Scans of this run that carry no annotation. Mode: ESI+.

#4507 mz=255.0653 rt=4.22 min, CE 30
```
52.0192 ... 7
255.0651 ... 999
```

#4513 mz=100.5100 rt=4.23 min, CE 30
```
59.0604 ... 999
```

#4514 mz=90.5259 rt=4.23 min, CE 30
```
44.0495 ... 999
45.0528 ... 27
72.0808 ... 24
88.0044 ... 23
```

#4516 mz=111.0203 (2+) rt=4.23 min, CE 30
```
69.9937 ... 56
78.9990 ... 504
79.9967 ... 47
83.9968 ... 97
88.0042 ... 518
88.5061 ... 20
89.0019 ... 45
90.5069 ... 999
91.0089 ... 65
91.5046 ... 81
97.0097 ... 27
97.9996 ... 25
99.5122 ... 863
100.0141 ... 55
100.5098 ... 83
108.5175 ... 24
111.0202 ... 512
115.9640 ... 155
131.5334 ... 29
133.9746 ... 113
138.9801 ... 90
```

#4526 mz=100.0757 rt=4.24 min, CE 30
```
59.0603 ... 6
100.0757 ... 999
```

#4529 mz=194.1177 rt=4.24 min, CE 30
```
58.0653 ... 90
89.0591 ... 18
125.9644 ... 35
135.0442 ... 274
194.1175 ... 999
```

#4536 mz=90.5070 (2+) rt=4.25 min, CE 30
```
44.0495 ... 999
72.0809 ... 26
76.0999 ... 22
88.0045 ... 25
```

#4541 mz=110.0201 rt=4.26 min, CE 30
```
42.0339 ... 192
68.9935 ... 68
69.9937 ... 34
77.9988 ... 771
78.9990 ... 246
87.0041 ... 688
88.0043 ... 738
89.0083 ... 194
90.0084 ... 78
97.0095 ... 76
98.0138 ... 123
99.0136 ... 50
110.0200 ... 999
```

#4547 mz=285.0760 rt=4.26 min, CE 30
```
86.0963 ... 33
89.0595 ... 24
91.0543 ... 24
116.9714 ... 36
215.8889 ... 28
220.8690 ... 22
233.8989 ... 60
239.0830 ... 20
243.8832 ... 55
256.9189 ... 38
257.0916 ... 28
261.8952 ... 29
267.0772 ... 25
268.8418 ... 19
270.0541 ... 31
285.0758 ... 999
```

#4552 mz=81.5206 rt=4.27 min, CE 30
```
42.0339 ... 191
46.0109 ... 185
54.0340 ... 999
79.0178 ... 269
```

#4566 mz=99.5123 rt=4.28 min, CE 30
```
57.0698 ... 367
58.0291 ... 676
62.0098 ... 335
69.0334 ... 999
71.0489 ... 501
72.0444 ... 386
```

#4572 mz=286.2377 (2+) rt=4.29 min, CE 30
```
62.0601 ... 208
72.0805 ... 32
81.0698 ... 137
95.0858 ... 29
102.0913 ... 930
103.0946 ... 36
123.1167 ... 362
124.1205 ... 29
128.1070 ... 34
145.0494 ... 128
206.1022 ... 30
236.1930 ... 33
244.2640 ... 29
270.2445 ... 29
270.2792 ... 305
271.2821 ... 41
286.2381 ... 201
370.2937 ... 26
388.3057 ... 999
389.3098 ... 215
510.4158 ... 186
511.4192 ... 48
```

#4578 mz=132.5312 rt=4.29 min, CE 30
```
42.0338 ... 21
79.9966 ... 52
86.0963 ... 999
87.0996 ... 58
89.0019 ... 122
91.0089 ... 35
92.0056 ... 26
100.0139 ... 49
101.0109 ... 35
111.0201 ... 41
112.0178 ... 310
```

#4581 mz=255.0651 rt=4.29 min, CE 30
```
199.0750 ... 8
255.0649 ... 999
```

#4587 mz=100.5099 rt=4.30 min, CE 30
```
59.0604 ... 999
```

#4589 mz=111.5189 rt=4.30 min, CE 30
```
42.0338 ... 273
69.9935 ... 109
70.9917 ... 36
78.9989 ... 999
79.9966 ... 380
83.9967 ... 224
84.9943 ... 95
88.0042 ... 772
89.0019 ... 292
91.0088 ... 100
93.0020 ... 45
93.9994 ... 20
97.0095 ... 56
97.9997 ... 67
98.0076 ... 22
98.9616 ... 23
98.9978 ... 23
100.0138 ... 73
```

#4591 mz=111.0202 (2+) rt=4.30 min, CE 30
```
69.9936 ... 75
78.9989 ... 511
79.9965 ... 37
83.9967 ... 108
88.0042 ... 442
89.0018 ... 49
90.5068 ... 999
91.0089 ... 50
91.5045 ... 90
97.0096 ... 21
99.5121 ... 928
100.0137 ... 39
100.5097 ... 72
108.5171 ... 21
111.0201 ... 500
115.9640 ... 144
131.5334 ... 26
133.9745 ... 111
138.9799 ... 96
156.9905 ... 24
```

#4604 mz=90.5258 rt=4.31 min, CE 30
```
44.0495 ... 999
45.0528 ... 22
72.0810 ... 27
88.0044 ... 22
```

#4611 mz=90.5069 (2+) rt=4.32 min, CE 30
```
44.0495 ... 999
61.4238 ... 24
72.0804 ... 36
81.3647 ... 23
88.0043 ... 24
112.5491 ... 20
130.2901 ... 23
```

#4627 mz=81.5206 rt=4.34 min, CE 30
```
40.0182 ... 288
42.0155 ... 181
54.0339 ... 999
65.0610 ... 207
```

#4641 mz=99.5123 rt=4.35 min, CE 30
```
58.0290 ... 981
69.0335 ... 999
71.0494 ... 375
81.0448 ... 339
```

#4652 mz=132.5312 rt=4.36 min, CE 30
```
42.0338 ... 30
79.9967 ... 72
86.0964 ... 999
87.0996 ... 58
88.0042 ... 23
89.0019 ... 141
91.0090 ... 39
92.0059 ... 31
100.0140 ... 53
101.0110 ... 41
111.0202 ... 40
112.0179 ... 380
113.0168 ... 23
117.9595 ... 22
```

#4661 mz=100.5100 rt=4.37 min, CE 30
```
59.0604 ... 999
60.0444 ... 136
```

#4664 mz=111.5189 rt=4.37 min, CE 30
```
42.0338 ... 245
69.9937 ... 119
70.9918 ... 36
78.9990 ... 999
79.9967 ... 403
83.9967 ... 260
84.9944 ... 87
88.0042 ... 819
89.0019 ... 327
91.0088 ... 100
93.0019 ... 62
97.0096 ... 40
97.9996 ... 65
98.0076 ... 23
98.9975 ... 32
100.0140 ... 83
```

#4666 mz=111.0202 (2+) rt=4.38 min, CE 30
```
69.9936 ... 62
78.9990 ... 542
79.9966 ... 49
83.9967 ... 111
88.0042 ... 467
89.0019 ... 36
90.5069 ... 999
91.0089 ... 74
91.5047 ... 97
97.0095 ... 30
99.5122 ... 875
100.0141 ... 50
100.5098 ... 80
111.0202 ... 502
115.9640 ... 155
131.5333 ... 26
133.9746 ... 107
138.9800 ... 102
156.9908 ... 21
```

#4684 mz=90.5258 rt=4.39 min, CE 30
```
44.0495 ... 999
45.0529 ... 32
72.0808 ... 31
88.0038 ... 27
```

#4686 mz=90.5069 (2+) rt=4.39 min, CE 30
```
44.0495 ... 999
72.0807 ... 27
88.0043 ... 42
99.8342 ... 21
106.0330 ... 21
```

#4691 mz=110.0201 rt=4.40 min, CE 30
```
42.0338 ... 181
68.9933 ... 68
69.9936 ... 40
77.9987 ... 575
78.9989 ... 292
83.9969 ... 19
87.0040 ... 496
88.0042 ... 787
89.0082 ... 213
90.0083 ... 76
97.0094 ... 79
98.0136 ... 121
99.0135 ... 41
100.0139 ... 20
110.0199 ... 999
```

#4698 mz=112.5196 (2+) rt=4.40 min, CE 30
```
55.0179 ... 38
70.9912 ... 54
79.9967 ... 544
80.4976 ... 34
80.9954 ... 83
84.9945 ... 84
89.0019 ... 596
89.5026 ... 38
90.0006 ... 98
91.5046 ... 999
92.0058 ... 120
92.5034 ... 171
98.0072 ... 45
100.5099 ... 921
101.0110 ... 95
101.5086 ... 160
112.5191 ... 91
117.9595 ... 160
132.5313 ... 41
135.9701 ... 124
140.9755 ... 108
158.9859 ... 23
```

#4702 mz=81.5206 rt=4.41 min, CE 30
```
40.0182 ... 271
54.0339 ... 999
79.0179 ... 199
```

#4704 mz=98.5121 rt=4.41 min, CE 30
```
49.9363 ... 368
57.0698 ... 534
70.0651 ... 999
71.0492 ... 582
82.0283 ... 317
```

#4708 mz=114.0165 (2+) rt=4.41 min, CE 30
```
68.0495 ... 341
69.0699 ... 99
72.0442 ... 56
80.9955 ... 77
81.9953 ... 420
86.0601 ... 217
90.0007 ... 150
90.5022 ... 111
91.0005 ... 630
92.5036 ... 88
93.0047 ... 152
93.5032 ... 759
96.0443 ... 172
101.5087 ... 165
102.0104 ... 262
102.5085 ... 999
103.0098 ... 94
114.0166 ... 681
120.9592 ... 54
121.9565 ... 89
139.9674 ... 101
143.9754 ... 66
```

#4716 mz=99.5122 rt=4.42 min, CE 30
```
58.0291 ... 497
69.0336 ... 999
71.0490 ... 378
72.0443 ... 542
82.0651 ... 433
```

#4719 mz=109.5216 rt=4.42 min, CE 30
```
42.0338 ... 183
68.9934 ... 101
77.0011 ... 79
77.9987 ... 999
82.9965 ... 54
86.0063 ... 45
87.0040 ... 819
89.0083 ... 334
90.0085 ... 36
98.0136 ... 182
99.0136 ... 30
```

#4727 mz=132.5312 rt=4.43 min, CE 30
```
42.0338 ... 35
79.9966 ... 84
86.0964 ... 999
87.0996 ... 61
88.0041 ... 30
89.0019 ... 169
91.0088 ... 44
92.0057 ... 35
100.0139 ... 70
101.0110 ... 46
111.0201 ... 59
112.0178 ... 432
113.0167 ... 25
117.9593 ... 26
```

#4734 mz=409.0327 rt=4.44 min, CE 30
```
129.8536 ... 23
152.9272 ... 28
182.0254 ... 20
326.9810 ... 244
344.9903 ... 999
345.0438 ... 32
345.9936 ... 58
354.9867 ... 116
363.0013 ... 522
363.0541 ... 48
364.0032 ... 38
368.0064 ... 467
386.0160 ... 119
409.0342 ... 107
```

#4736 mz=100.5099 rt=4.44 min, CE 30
```
59.0604 ... 999
60.0444 ... 153
```

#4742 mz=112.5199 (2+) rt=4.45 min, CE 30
```
70.9913 ... 65
79.9967 ... 541
80.4980 ... 32
80.9954 ... 70
84.9946 ... 81
89.0019 ... 587
89.5025 ... 43
90.0007 ... 98
91.5046 ... 999
92.0059 ... 102
92.5034 ... 131
98.0071 ... 36
100.5099 ... 859
101.0111 ... 102
101.5087 ... 144
109.5151 ... 26
112.5190 ... 81
117.9595 ... 162
132.5313 ... 29
135.9700 ... 128
140.9753 ... 106
158.9861 ... 21
```

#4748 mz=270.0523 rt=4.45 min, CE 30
```
118.0416 ... 16
149.0239 ... 25
152.0104 ... 29
153.0183 ... 102
215.0703 ... 43
243.0649 ... 67
253.0522 ... 14
270.0522 ... 999
```

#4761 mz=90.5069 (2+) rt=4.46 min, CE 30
```
44.0495 ... 999
45.3584 ... 24
57.5968 ... 22
58.8358 ... 24
73.5231 ... 21
88.0039 ... 34
160.2395 ... 22
```

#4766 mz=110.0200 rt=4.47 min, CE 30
```
42.0338 ... 170
68.9933 ... 55
69.9935 ... 42
77.9987 ... 449
78.9989 ... 278
83.9968 ... 17
87.0040 ... 363
88.0042 ... 743
89.0083 ... 224
90.0084 ... 55
97.0095 ... 80
98.0136 ... 117
99.0134 ... 29
110.0200 ... 999
```

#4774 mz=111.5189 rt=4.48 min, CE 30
```
42.0338 ... 241
69.9936 ... 115
70.9913 ... 45
78.9989 ... 999
79.9966 ... 403
83.9967 ... 247
84.9944 ... 96
88.0042 ... 676
89.0019 ... 256
91.0088 ... 113
93.0022 ... 45
97.0094 ... 48
97.9997 ... 67
98.9613 ... 29
98.9974 ... 27
100.0140 ... 71
```

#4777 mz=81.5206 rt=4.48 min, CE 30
```
42.0338 ... 267
54.0339 ... 999
79.0176 ... 251
```

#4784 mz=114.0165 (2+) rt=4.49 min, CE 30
```
68.0495 ... 250
69.0697 ... 66
80.9953 ... 80
81.9953 ... 402
86.0602 ... 233
86.0714 ... 60
90.0007 ... 148
90.5021 ... 95
91.0005 ... 720
92.5034 ... 115
93.0047 ... 245
93.5033 ... 749
94.0033 ... 68
96.0442 ... 144
100.0054 ... 68
101.5087 ... 185
102.0103 ... 233
102.5085 ... 999
103.0095 ... 73
114.0166 ... 768
121.9564 ... 81
139.9672 ... 108
```

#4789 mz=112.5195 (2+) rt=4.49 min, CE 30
```
70.9913 ... 57
79.9967 ... 503
80.4975 ... 44
80.9955 ... 54
84.9944 ... 108
89.0019 ... 551
89.5029 ... 34
90.0006 ... 91
91.5046 ... 999
92.0058 ... 97
92.5034 ... 156
93.9995 ... 26
98.0073 ... 39
100.5099 ... 878
101.0108 ... 114
101.5086 ... 143
112.5188 ... 81
117.9594 ... 170
132.5311 ... 36
135.9701 ... 118
140.9754 ... 98
158.9861 ... 29
```

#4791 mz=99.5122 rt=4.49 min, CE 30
```
53.9339 ... 348
58.0287 ... 593
69.0334 ... 999
72.0445 ... 606
72.0806 ... 557
82.0650 ... 352
```

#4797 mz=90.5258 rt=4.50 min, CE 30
```
44.0495 ... 999
45.0528 ... 23
72.0811 ... 21
78.9991 ... 27
```

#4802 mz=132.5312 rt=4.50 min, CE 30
```
42.0338 ... 35
70.9913 ... 22
79.9966 ... 106
86.0964 ... 999
87.0997 ... 54
88.0043 ... 32
89.0019 ... 191
91.0089 ... 66
92.0057 ... 50
100.0141 ... 63
101.0110 ... 58
111.0202 ... 76
112.0179 ... 530
113.0162 ... 23
117.9595 ... 33
```

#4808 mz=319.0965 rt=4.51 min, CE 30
```
225.0545 ... 999
319.0965 ... 273
```

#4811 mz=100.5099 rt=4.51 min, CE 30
```
59.0604 ... 999
60.0444 ... 154
```

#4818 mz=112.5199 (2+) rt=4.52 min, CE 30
```
70.9913 ... 76
79.9967 ... 532
80.4972 ... 29
80.9954 ... 72
84.9945 ... 95
89.0019 ... 585
89.5032 ... 49
90.0006 ... 63
91.5046 ... 999
92.0058 ... 107
92.5034 ... 155
98.0071 ... 33
100.5099 ... 875
101.0109 ... 95
101.5085 ... 150
109.5153 ... 22
112.5191 ... 89
117.9595 ... 142
132.5312 ... 37
135.9699 ... 115
140.9754 ... 105
158.9855 ... 24
```

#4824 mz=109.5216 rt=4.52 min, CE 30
```
42.0338 ... 167
68.9934 ... 92
77.0010 ... 55
77.9987 ... 999
82.9965 ... 51
86.0061 ... 35
87.0040 ... 729
89.0083 ... 352
90.0082 ... 35
98.0136 ... 176
```

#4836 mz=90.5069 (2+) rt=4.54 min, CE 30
```
44.0495 ... 999
72.0442 ... 29
72.0808 ... 35
88.0042 ... 29
```

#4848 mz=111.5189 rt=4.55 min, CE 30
```
42.0338 ... 275
69.9936 ... 111
70.9918 ... 37
78.9989 ... 999
79.9966 ... 403
83.9967 ... 263
84.9944 ... 122
88.0042 ... 739
89.0019 ... 291
91.0088 ... 101
93.0018 ... 50
97.0096 ... 31
97.9997 ... 76
98.9974 ... 43
100.0140 ... 85
```

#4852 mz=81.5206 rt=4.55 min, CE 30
```
40.0182 ... 230
42.0338 ... 160
54.0338 ... 999
```

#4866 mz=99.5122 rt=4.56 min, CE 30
```
56.9587 ... 468
58.0292 ... 988
65.0667 ... 432
69.0336 ... 999
71.0488 ... 538
72.0447 ... 802
82.0651 ... 844
83.0861 ... 607
94.9101 ... 527
```

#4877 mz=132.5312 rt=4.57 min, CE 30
```
42.0338 ... 45
70.9912 ... 25
79.9966 ... 121
86.0964 ... 999
87.0997 ... 65
88.0042 ... 37
89.0019 ... 211
91.0089 ... 64
92.0057 ... 46
100.0140 ... 86
101.0109 ... 50
111.0202 ... 79
112.0179 ... 613
113.0166 ... 31
117.9596 ... 29
```

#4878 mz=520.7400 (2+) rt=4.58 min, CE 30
```
109.1014 ... 166
129.0546 ... 735
147.0655 ... 138
149.1326 ... 134
161.1330 ... 143
203.1792 ... 196
279.0011 ... 639
291.0021 ... 204
305.0175 ... 214
365.0360 ... 416
423.3640 ... 105
425.0605 ... 462
557.3153 ... 128
571.3255 ... 105
575.3267 ... 125
629.3335 ... 720
630.3377 ... 210
645.3278 ... 150
647.3448 ... 347
670.3624 ... 117
691.3340 ... 999
692.3445 ... 272
```

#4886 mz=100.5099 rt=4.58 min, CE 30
```
59.0604 ... 999
60.0445 ... 130
```

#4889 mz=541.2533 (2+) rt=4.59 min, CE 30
```
129.0548 ... 519
133.0859 ... 325
180.3892 ... 140
222.9064 ... 145
279.0001 ... 311
302.9756 ... 259
329.7876 ... 151
330.7500 ... 152
365.0379 ... 159
423.3629 ... 185
425.0593 ... 294
499.0650 ... 162
629.3335 ... 414
647.3391 ... 212
691.3321 ... 999
692.3363 ... 290
733.3712 ... 175
773.3903 ... 154
```

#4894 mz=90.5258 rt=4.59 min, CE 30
```
44.0495 ... 999
72.0807 ... 31
```

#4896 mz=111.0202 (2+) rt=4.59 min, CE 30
```
69.9937 ... 59
78.9990 ... 514
79.5012 ... 24
79.9966 ... 46
83.9968 ... 133
88.0043 ... 369
89.0017 ... 39
90.5069 ... 999
91.0089 ... 71
91.5047 ... 87
97.0095 ... 21
97.9999 ... 26
99.5122 ... 756
100.0140 ... 39
100.5098 ... 53
111.0202 ... 474
115.9641 ... 156
131.5336 ... 30
133.9747 ... 85
138.9802 ... 75
```

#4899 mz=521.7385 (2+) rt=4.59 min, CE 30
```
109.1016 ... 225
129.0545 ... 999
147.0655 ... 198
203.1793 ... 282
279.0013 ... 773
280.9952 ... 495
292.9967 ... 237
365.0377 ... 396
367.0331 ... 389
423.3652 ... 208
425.0616 ... 325
427.0569 ... 335
629.3314 ... 279
630.3397 ... 655
631.3297 ... 676
632.3319 ... 222
647.3387 ... 245
648.3458 ... 196
691.3330 ... 309
692.3369 ... 857
693.3329 ... 949
694.3351 ... 287
```

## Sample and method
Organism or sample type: Lacticaseibacillus casei
Mass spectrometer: Thermo Orbitrap Exploris 120
Sample: method: positive ion mode, reversed phase; time: 2 hours; material: bacterial cells; medium: MRS; treatment: hydrogen peroxide oxidative stress; genotype: wild type; dose: 1.5 mM
Data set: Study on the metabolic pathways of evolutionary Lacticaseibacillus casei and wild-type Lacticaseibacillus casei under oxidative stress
